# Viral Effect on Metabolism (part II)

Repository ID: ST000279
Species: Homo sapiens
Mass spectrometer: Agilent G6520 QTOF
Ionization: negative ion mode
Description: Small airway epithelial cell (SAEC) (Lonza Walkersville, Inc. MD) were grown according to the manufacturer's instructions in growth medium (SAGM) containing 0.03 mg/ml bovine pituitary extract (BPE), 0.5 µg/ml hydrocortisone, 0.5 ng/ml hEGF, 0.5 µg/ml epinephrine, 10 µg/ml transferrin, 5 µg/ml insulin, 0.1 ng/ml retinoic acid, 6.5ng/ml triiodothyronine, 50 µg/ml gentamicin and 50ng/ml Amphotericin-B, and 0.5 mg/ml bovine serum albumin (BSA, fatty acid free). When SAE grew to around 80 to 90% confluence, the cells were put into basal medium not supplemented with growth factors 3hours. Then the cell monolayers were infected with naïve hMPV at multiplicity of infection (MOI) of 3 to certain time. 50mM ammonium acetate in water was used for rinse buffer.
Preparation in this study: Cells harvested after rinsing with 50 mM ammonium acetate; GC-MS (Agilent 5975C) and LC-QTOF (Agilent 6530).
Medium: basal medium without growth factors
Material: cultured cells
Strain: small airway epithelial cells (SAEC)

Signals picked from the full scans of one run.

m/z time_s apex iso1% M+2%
271.078 839 1.6e3 - -
637.346 839 1.5e3 - -
388.136 839 1.2e3 - -
260.880 840 1.9e3 - -
276.223 840 1.6e3 - -
446.260 840 1.5e3 - -
477.326 840 1.4e3 - -
263.105 841 1.6e3 - -
296.086 841 1.6e3 - -
471.268 841 1.6e3 - -
318.147 841 1.4e3 - -
592.329 841 1.4e3 - -
533.254 841 1.3e3 - -
254.024 841 1.3e3 - -
263.039 842 2.5e3 - -
132.997 842 2.1e3 - -
365.232 842 2.1e3 - -
330.985 842 1.7e3 - -
460.298 842 1.6e3 - -
472.258 842 1.6e3 - -
174.955 843 1.6e3 - -
663.354 843 1.6e3 - -
661.368 843 1.3e3 - -
625.395 843 1.3e3 - -
205.053 844 2.3e3 - -
253.069 844 2.1e3 - -
277.054 846 1.4e3 - -
538.316 846 1.4e3 - -
195.036 846 1.4e3 - -
304.170 847 2.3e3 - -
502.255 847 1.3e3 - -
515.293 848 2.6e3 - -
608.383 848 1.9e3 - -
202.054 849 3.7e3 21 -
289.116 849 2.2e3 - -
495.274 849 1.4e3 - -
325.020 850 2.0e3 - -
445.279 850 1.7e3 - -
471.261 851 1.9e3 - -
258.922 851 1.5e3 - -
511.288 851 1.5e3 44 -
516.291 851 1.4e3 - -
625.399 851 1.2e3 - -
260.881 852 1.7e3 - -
391.248 853 2.6e3 - -
271.024 853 2.4e3 - -
488.282 853 2.2e3 - -
460.305 853 2.0e3 - -
280.984 853 1.7e3 - -
497.276 853 1.6e3 - -
417.269 854 2.4e3 - -
474.271 854 1.8e3 - -
262.075 854 1.8e3 - -
472.252 854 1.7e3 - -
404.231 854 1.5e3 - -
501.267 854 1.3e3 - -
414.253 855 2.1e3 - -
418.251 855 1.9e3 - -
271.081 855 1.8e3 - -
609.355 856 1.9e3 - -
230.997 856 1.5e3 - -
448.268 857 2.5e3 - -
61.989 857 2.1e3 - -
446.257 857 1.5e3 - -
388.133 857 1.4e3 - -
261.127 858 1.8e3 - -
540.313 858 1.3e3 - -
415.272 859 1.3e3 - -
491.276 859 1.3e3 - -
591.336 860 2.2e3 - -
174.956 860 1.8e3 - -
330.984 860 1.7e3 - -
592.324 860 1.3e3 - -
409.278 860 1.3e3 - -
258.041 860 1.2e3 - -
462.282 861 1.6e3 - -
490.294 861 1.6e3 - -
432.264 862 2.4e3 - -
365.110 862 1.7e3 - -
495.268 862 1.5e3 - -
286.047 862 1.3e3 - -
397.156 862 1.3e3 - -
531.291 862 1.3e3 - -
156.947 862 1.2e3 - -
477.321 862 1.2e3 - -
180.992 863 1.9e3 - -
220.066 864 2.4e3 - -
275.107 864 2.3e3 - -
359.200 864 1.4e3 - -
472.261 865 1.5e3 - -
755.456 865 1.4e3 56 -
277.055 865 1.4e3 - -
463.284 866 2.6e3 - -
471.267 866 1.7e3 - -
297.203 866 1.6e3 - -
446.258 866 1.5e3 - -
178.984 866 1.3e3 - -
516.290 866 1.3e3 - -
529.288 866 1.2e3 - -
436.280 866 1.2e3 - -
